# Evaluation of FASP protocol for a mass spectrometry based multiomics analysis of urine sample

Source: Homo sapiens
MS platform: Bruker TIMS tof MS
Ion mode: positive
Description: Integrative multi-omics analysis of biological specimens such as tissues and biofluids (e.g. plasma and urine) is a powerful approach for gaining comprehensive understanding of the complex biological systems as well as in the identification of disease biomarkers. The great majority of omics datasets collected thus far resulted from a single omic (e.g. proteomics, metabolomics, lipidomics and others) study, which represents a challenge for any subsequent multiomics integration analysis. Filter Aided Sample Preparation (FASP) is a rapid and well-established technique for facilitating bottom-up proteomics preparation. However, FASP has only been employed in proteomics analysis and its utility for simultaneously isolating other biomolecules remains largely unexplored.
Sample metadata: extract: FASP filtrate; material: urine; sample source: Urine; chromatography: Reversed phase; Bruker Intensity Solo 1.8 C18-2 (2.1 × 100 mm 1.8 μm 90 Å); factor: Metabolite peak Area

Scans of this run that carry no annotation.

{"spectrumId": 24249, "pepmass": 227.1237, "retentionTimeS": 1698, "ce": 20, "data": [[45.033, 100], [51.939, 39], [70.894, 39], [91.920, 39], [100.929, 39], [177.078, 39], [196.778, 39]]}

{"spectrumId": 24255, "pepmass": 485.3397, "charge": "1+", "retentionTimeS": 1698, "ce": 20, "data": [[72.937, 100], [271.253, 16], [315.174, 64], [357.372, 18], [392.890, 16], [478.718, 16], [485.337, 51]]}

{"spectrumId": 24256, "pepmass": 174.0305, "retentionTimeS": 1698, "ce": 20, "data": [[47.868, 100], [58.597, 100], [124.123, 100], [127.066, 100], [128.075, 100]]}

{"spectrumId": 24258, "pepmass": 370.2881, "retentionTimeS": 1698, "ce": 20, "data": [[45.033, 49], [57.915, 10], [67.054, 100], [136.907, 16], [253.756, 10], [338.837, 10], [348.276, 10]]}

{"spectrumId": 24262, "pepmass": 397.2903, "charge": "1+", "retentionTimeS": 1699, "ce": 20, "data": [[43.994, 17], [45.039, 56], [46.068, 87], [87.044, 100], [161.885, 17], [198.947, 17], [238.264, 17], [311.765, 17], [345.694, 17], [360.776, 17], [374.703, 17], [377.119, 17]]}

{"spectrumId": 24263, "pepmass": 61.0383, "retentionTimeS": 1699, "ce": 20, "data": [[43.984, 100], [58.540, 16]]}

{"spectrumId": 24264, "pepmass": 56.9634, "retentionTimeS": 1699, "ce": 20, "data": [[45.599, 26], [52.351, 26], [53.022, 26], [54.041, 26], [56.964, 100]]}

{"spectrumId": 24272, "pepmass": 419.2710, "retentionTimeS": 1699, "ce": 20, "data": [[133.946, 16], [145.037, 29], [216.033, 23], [234.874, 38], [297.100, 16], [342.679, 16], [356.095, 16], [359.214, 52], [419.272, 100]]}

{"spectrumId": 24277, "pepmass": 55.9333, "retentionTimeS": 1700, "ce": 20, "data": [[55.934, 100]]}

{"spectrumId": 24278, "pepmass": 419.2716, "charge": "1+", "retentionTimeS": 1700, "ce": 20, "data": [[48.977, 18], [57.069, 100], [65.888, 16], [149.021, 91], [211.983, 64], [212.757, 16], [223.020, 16], [278.709, 16], [280.778, 16], [283.201, 16], [288.334, 16], [290.929, 45], [310.345, 78], [319.126, 16], [325.200, 16], [378.286, 16]]}

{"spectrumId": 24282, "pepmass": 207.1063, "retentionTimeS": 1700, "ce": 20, "data": [[40.969, 64], [45.033, 100], [151.065, 20], [191.001, 73]]}

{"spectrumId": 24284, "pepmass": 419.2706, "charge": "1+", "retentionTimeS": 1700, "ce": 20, "data": [[46.066, 84], [51.051, 13], [61.886, 13], [91.006, 13], [100.099, 13], [152.180, 13], [226.825, 13], [240.942, 13], [247.862, 13], [313.388, 13], [328.916, 29], [333.007, 13], [333.053, 13], [349.820, 13], [361.797, 40], [362.928, 60], [365.106, 13], [373.280, 13], [378.806, 13], [419.276, 100]]}

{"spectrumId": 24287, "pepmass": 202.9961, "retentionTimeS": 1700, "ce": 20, "data": [[40.968, 100], [44.585, 13], [58.446, 13], [59.936, 13], [60.213, 13], [86.730, 13], [97.797, 13], [125.158, 13], [133.390, 13], [134.591, 13], [152.351, 14]]}

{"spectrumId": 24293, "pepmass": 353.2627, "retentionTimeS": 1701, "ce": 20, "data": [[45.032, 73], [57.087, 15], [61.038, 100], [67.880, 15], [90.980, 15], [109.098, 15], [127.109, 78], [221.072, 15], [267.040, 15], [283.143, 15], [327.244, 15]]}

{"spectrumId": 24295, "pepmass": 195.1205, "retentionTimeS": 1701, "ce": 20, "data": [[45.032, 100], [72.085, 11], [93.081, 11], [110.069, 35], [114.940, 11], [131.109, 11]]}

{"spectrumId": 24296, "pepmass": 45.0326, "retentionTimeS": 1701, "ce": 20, "data": [[43.261, 100]]}

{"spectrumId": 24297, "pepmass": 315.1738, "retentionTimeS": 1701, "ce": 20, "data": [[79.990, 24], [176.002, 24], [181.923, 24], [198.994, 100], [258.970, 24], [287.156, 24], [307.269, 24]]}

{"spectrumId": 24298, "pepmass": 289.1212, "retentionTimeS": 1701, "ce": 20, "data": [[55.932, 36], [68.057, 53], [124.972, 100], [130.976, 75], [145.098, 91], [171.939, 17]]}

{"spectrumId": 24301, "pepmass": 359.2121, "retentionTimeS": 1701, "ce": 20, "data": [[101.864, 19], [114.092, 19], [147.860, 100], [153.159, 23], [180.163, 19], [206.825, 19], [218.867, 19], [218.960, 19], [221.862, 19], [240.089, 19], [268.998, 85], [281.763, 36], [315.071, 19], [359.215, 96]]}

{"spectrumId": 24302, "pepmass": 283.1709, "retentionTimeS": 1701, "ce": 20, "data": [[40.140, 6], [43.054, 21], [44.909, 6], [45.034, 100], [48.953, 6], [56.056, 6], [57.069, 21], [68.537, 6], [69.071, 21], [71.047, 30], [83.083, 27], [89.060, 31], [110.961, 6], [115.958, 27], [118.468, 6], [207.730, 6], [242.800, 6], [248.768, 6], [257.518, 6], [265.403, 6], [266.251, 22], [275.327, 6], [279.200, 6]]}

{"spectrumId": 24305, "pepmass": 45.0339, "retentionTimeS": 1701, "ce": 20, "data": [[41.019, 100]]}

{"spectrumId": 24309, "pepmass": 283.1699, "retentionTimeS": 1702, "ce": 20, "data": [[43.017, 46], [43.023, 53], [43.054, 69], [45.033, 62], [55.107, 13], [57.070, 60], [65.888, 13], [66.807, 13], [70.065, 53], [91.571, 13], [97.099, 100], [124.116, 56], [127.113, 13], [134.026, 21], [137.131, 15], [179.205, 13], [179.527, 13], [179.540, 13], [198.781, 13], [212.567, 13], [224.332, 13], [233.737, 13], [241.021, 56], [257.692, 13]]}

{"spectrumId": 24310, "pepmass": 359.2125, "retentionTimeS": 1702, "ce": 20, "data": [[55.054, 43], [171.077, 34], [176.938, 7], [197.012, 7], [227.941, 26], [267.261, 24], [277.014, 37], [298.812, 7], [308.179, 7], [344.427, 7], [359.216, 100]]}

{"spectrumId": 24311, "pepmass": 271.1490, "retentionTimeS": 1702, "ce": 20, "data": [[71.085, 92], [96.114, 23], [107.931, 90], [115.967, 23], [120.951, 92], [132.032, 23], [149.904, 100], [165.084, 23], [170.820, 23], [200.126, 23], [206.802, 23], [239.286, 23]]}

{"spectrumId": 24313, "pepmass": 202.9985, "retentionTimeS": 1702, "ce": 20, "data": [[41.038, 77], [44.052, 12], [50.014, 100], [56.940, 50], [57.026, 50], [59.051, 65], [124.890, 12], [145.061, 76]]}

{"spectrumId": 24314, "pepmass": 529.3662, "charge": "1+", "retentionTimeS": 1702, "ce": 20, "data": [[92.887, 17], [144.992, 17], [172.034, 60], [177.111, 100], [183.908, 47], [270.927, 17], [291.227, 75], [292.233, 58], [307.790, 17], [331.906, 17], [354.806, 17], [358.011, 17], [365.712, 17], [404.230, 62], [411.696, 17], [431.915, 17], [465.143, 17], [493.832, 60], [494.398, 17], [495.675, 17]]}

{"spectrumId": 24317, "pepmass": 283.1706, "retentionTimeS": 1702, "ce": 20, "data": [[41.039, 77], [44.419, 8], [45.033, 79], [50.928, 8], [51.565, 8], [55.054, 100], [57.071, 47], [73.029, 46], [86.060, 34], [86.203, 8], [94.726, 8], [95.375, 8], [139.426, 8], [148.342, 8], [158.622, 8], [162.205, 8], [179.856, 8], [202.866, 8], [215.499, 8], [237.675, 8], [238.611, 8], [242.245, 19], [257.246, 28], [265.247, 39]]}

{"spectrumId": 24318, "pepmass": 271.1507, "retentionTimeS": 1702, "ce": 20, "data": [[55.934, 41], [133.013, 14], [139.987, 65], [180.925, 61], [180.955, 74], [194.832, 14], [198.936, 74], [210.027, 64], [234.949, 100]]}

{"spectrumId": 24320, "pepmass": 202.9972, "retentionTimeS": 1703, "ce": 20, "data": [[89.060, 26], [102.970, 26], [114.025, 26], [148.113, 26], [162.027, 26], [182.857, 26], [187.018, 100]]}

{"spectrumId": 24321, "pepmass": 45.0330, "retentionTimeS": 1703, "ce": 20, "data": [[40.848, 100], [41.647, 100]]}

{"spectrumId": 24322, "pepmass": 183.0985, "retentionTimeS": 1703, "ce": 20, "data": [[40.655, 100], [41.170, 100], [87.675, 100], [142.903, 100], [150.992, 100], [175.136, 100]]}

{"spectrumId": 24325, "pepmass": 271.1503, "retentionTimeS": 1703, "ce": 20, "data": [[54.911, 14], [71.887, 14], [84.043, 66], [107.946, 14], [150.932, 100], [212.056, 68], [254.235, 31], [255.252, 34]]}

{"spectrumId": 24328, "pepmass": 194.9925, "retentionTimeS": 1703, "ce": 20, "data": [[45.045, 100], [69.042, 68], [70.897, 20], [136.022, 66], [184.788, 20]]}

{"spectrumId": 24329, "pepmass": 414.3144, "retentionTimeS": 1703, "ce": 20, "data": [[61.038, 98], [93.070, 56], [105.869, 16], [162.205, 16], [204.908, 16], [217.244, 16], [227.125, 100], [232.887, 55], [234.848, 16], [271.151, 53], [315.077, 16]]}

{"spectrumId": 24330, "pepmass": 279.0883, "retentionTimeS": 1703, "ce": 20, "data": [[55.933, 48], [56.941, 83], [91.920, 12], [100.930, 68], [109.033, 12], [114.979, 52], [121.062, 82], [131.000, 60], [145.902, 12], [158.972, 34], [160.962, 45], [160.987, 17], [162.968, 44], [171.939, 12], [179.788, 12], [185.018, 60], [194.058, 12], [205.013, 48], [208.760, 12], [236.030, 40], [265.921, 12], [279.091, 100]]}

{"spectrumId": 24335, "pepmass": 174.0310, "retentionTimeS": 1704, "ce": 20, "data": [[42.766, 13], [45.269, 13], [55.933, 100], [59.816, 13], [66.520, 13], [85.805, 13], [87.761, 13], [113.675, 13], [117.553, 13], [138.958, 13]]}

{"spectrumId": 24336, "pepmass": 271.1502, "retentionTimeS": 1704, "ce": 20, "data": [[43.017, 100], [58.033, 100], [158.966, 49], [168.922, 57], [178.919, 87], [182.993, 14], [192.995, 54], [205.913, 46], [212.240, 49], [242.242, 76], [254.238, 22]]}

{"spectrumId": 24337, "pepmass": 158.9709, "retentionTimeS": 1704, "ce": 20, "data": [[40.999, 10], [44.013, 13], [56.058, 10], [56.941, 100], [56.964, 36], [128.089, 10], [132.913, 10]]}

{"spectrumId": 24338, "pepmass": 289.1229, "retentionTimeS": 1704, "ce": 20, "data": [[60.049, 18], [84.910, 18], [92.113, 18], [114.945, 74], [130.976, 100], [150.911, 86], [156.916, 18], [157.058, 18], [219.118, 18], [249.269, 18]]}

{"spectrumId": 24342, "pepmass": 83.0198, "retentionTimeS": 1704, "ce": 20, "data": [[40.318, 20], [40.968, 100], [44.519, 20], [49.653, 20], [70.611, 20], [70.865, 20]]}

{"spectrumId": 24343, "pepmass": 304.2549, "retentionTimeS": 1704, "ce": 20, "data": [[46.925, 11], [114.957, 36], [120.953, 100], [218.982, 47], [244.933, 52], [253.889, 40], [257.260, 46], [286.815, 11], [300.074, 11]]}

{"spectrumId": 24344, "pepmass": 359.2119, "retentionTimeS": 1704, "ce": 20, "data": [[118.157, 11], [123.115, 30], [232.772, 11], [263.987, 42], [341.295, 11], [351.946, 11], [355.819, 100]]}

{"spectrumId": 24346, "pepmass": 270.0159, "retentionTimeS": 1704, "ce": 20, "data": [[55.932, 100], [57.070, 100], [131.003, 65], [241.177, 18], [243.151, 18], [266.819, 18]]}

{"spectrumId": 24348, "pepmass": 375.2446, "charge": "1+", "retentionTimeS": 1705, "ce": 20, "data": [[43.054, 13], [87.914, 2], [104.923, 2], [127.965, 2], [137.053, 2], [143.009, 6], [197.069, 2], [339.283, 6], [345.857, 2], [375.245, 100]]}

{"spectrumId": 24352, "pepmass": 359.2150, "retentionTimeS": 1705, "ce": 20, "data": [[43.925, 20], [83.084, 86], [105.039, 20], [169.859, 84], [199.118, 20], [256.024, 20], [266.244, 20], [266.885, 20], [301.075, 39], [303.728, 20], [316.971, 100]]}

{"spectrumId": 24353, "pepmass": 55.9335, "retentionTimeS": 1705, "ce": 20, "data": [[49.251, 13], [55.932, 100]]}

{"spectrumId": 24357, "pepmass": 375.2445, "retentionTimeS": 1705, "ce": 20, "data": [[152.921, 5], [161.805, 5], [172.859, 5], [205.935, 5], [210.102, 5], [245.078, 5], [267.830, 6], [313.071, 5], [375.246, 100]]}

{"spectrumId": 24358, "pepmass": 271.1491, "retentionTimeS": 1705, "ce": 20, "data": [[40.974, 12], [52.994, 12], [91.055, 100], [91.968, 12], [106.903, 12], [129.034, 12], [135.863, 13], [136.046, 47], [186.123, 12], [220.848, 12], [234.737, 12], [244.100, 12]]}

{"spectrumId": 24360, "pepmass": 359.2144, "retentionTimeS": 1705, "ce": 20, "data": [[56.973, 15], [151.038, 15], [178.919, 64], [208.882, 15], [246.034, 15], [261.879, 88], [277.166, 15], [280.965, 100], [317.021, 15], [321.357, 15], [357.710, 15]]}

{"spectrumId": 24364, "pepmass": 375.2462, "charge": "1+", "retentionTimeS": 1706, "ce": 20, "data": [[90.049, 3], [209.861, 4], [215.868, 3], [224.843, 11], [254.001, 3], [314.881, 3], [346.963, 7], [375.243, 100]]}

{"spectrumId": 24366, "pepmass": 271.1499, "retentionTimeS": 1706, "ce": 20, "data": [[130.977, 97], [139.964, 24], [180.096, 24], [192.974, 100], [218.813, 24], [219.802, 24], [254.246, 63]]}
